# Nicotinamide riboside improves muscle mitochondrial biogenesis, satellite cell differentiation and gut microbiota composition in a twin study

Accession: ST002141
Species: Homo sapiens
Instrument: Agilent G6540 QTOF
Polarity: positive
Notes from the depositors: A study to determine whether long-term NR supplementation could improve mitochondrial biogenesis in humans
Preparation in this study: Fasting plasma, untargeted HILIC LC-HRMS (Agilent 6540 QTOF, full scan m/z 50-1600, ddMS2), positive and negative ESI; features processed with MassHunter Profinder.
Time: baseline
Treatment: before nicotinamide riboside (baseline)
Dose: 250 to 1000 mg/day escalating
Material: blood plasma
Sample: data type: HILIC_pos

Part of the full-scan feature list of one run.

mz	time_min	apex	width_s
160.134	2.57	3.8e3	5
118.086	2.61	5.2e3	99
190.050	2.61	2.7e3	4
146.980	2.63	4.5e3	104
299.139	2.68	2.6e3	5
144.982	2.71	9.2e3	104
151.096	2.77	2.5e3	92
482.405	2.80	4.1e3	104
627.535	2.85	3.9e3	6
310.311	2.88	4.0e3	106
350.326	2.94	2.6e3	98
121.051	3.02	9.1e3	104
84.911	3.14	4.2e3	4
103.955	3.15	2.8e3	103
85.029	3.21	3.2e3	5
204.124	3.22	1.2e6	5
145.050	3.22	3.9e3	5
144.102	3.22	3.1e3	4
542.730	3.29	6.8e3	7
242.079	3.29	5.6e3	4
626.691	3.30	3.3e3	7
964.534	3.30	3.1e3	7
415.281	3.30	2.5e3	9
962.536	3.30	2.4e3	7
878.574	3.31	3.1e3	7
1048.496	3.31	2.6e3	7
1300.380	3.31	2.4e3	6
79.990	3.32	4.1e4	9
290.847	3.33	1.8e4	7
794.613	3.33	3.2e3	7
710.653	3.33	2.8e3	8
122.924	3.34	4.7e4	6
206.886	3.34	1.4e4	5
458.769	3.34	5.3e3	7
544.727	3.34	2.7e3	8
1132.457	3.34	2.6e3	6
460.768	3.36	2.4e3	8
196.074	3.37	3.7e3	4
158.118	3.41	7.2e3	4
112.896	3.43	2.0e4	4
114.893	3.43	9.0e3	15
262.758	3.43	3.5e3	13
260.761	3.43	2.6e3	13
186.828	3.43	2.5e3	14
336.690	3.44	2.9e3	13
922.010	3.53	4.5e3	14
338.342	3.54	3.8e4	7
158.067	3.56	3.2e3	9
526.431	3.58	3.0e3	62
382.379	3.59	6.6e3	9
146.118	3.60	3.5e4	6
394.353	3.66	3.8e3	70
468.390	3.68	2.5e3	62
452.395	3.69	2.4e3	53
131.118	3.70	2.4e3	6
284.295	3.74	2.7e3	29
132.102	3.78	4.8e3	5
286.129	3.78	3.4e3	5
121.051	3.79	7.8e3	68
262.165	3.80	4.9e3	6
130.159	3.81	3.1e3	38
144.102	3.86	1.2e6	5
182.058	3.86	3.5e3	7
287.197	3.86	3.4e3	4
202.155	3.86	3.4e3	5
482.405	3.92	4.0e3	62
408.085	3.94	6.3e3	6
310.311	3.96	3.3e3	32
438.379	3.97	4.1e3	71
125.107	3.99	2.6e3	44
178.087	4.00	4.2e3	5
198.128	4.03	2.8e3	68
58.065	4.05	6.8e3	6
156.042	4.06	9.9e3	4
162.124	4.06	9.6e3	6
257.147	4.06	3.4e3	3
124.087	4.06	2.6e3	52
273.121	4.06	2.5e3	3
118.086	4.07	2.0e6	6
235.166	4.07	4.9e4	4
59.072	4.07	1.3e4	6
176.140	4.07	7.2e3	6
140.068	4.07	3.8e3	6
192.139	4.11	2.6e3	44
130.086	4.22	7.9e4	4
84.080	4.22	4.4e3	5
166.087	4.24	3.6e5	4
120.081	4.24	5.4e4	4
132.102	4.32	5.0e5	4
86.096	4.32	8.6e4	4
186.113	4.32	8.9e3	4
202.119	4.34	3.4e3	6
146.060	4.35	5.6e3	4
205.098	4.36	3.3e5	4
188.071	4.36	9.5e4	4
243.053	4.36	1.0e4	3
159.092	4.36	9.0e3	4
144.081	4.36	3.7e3	4
132.081	4.36	3.6e3	3
409.187	4.36	3.1e3	3
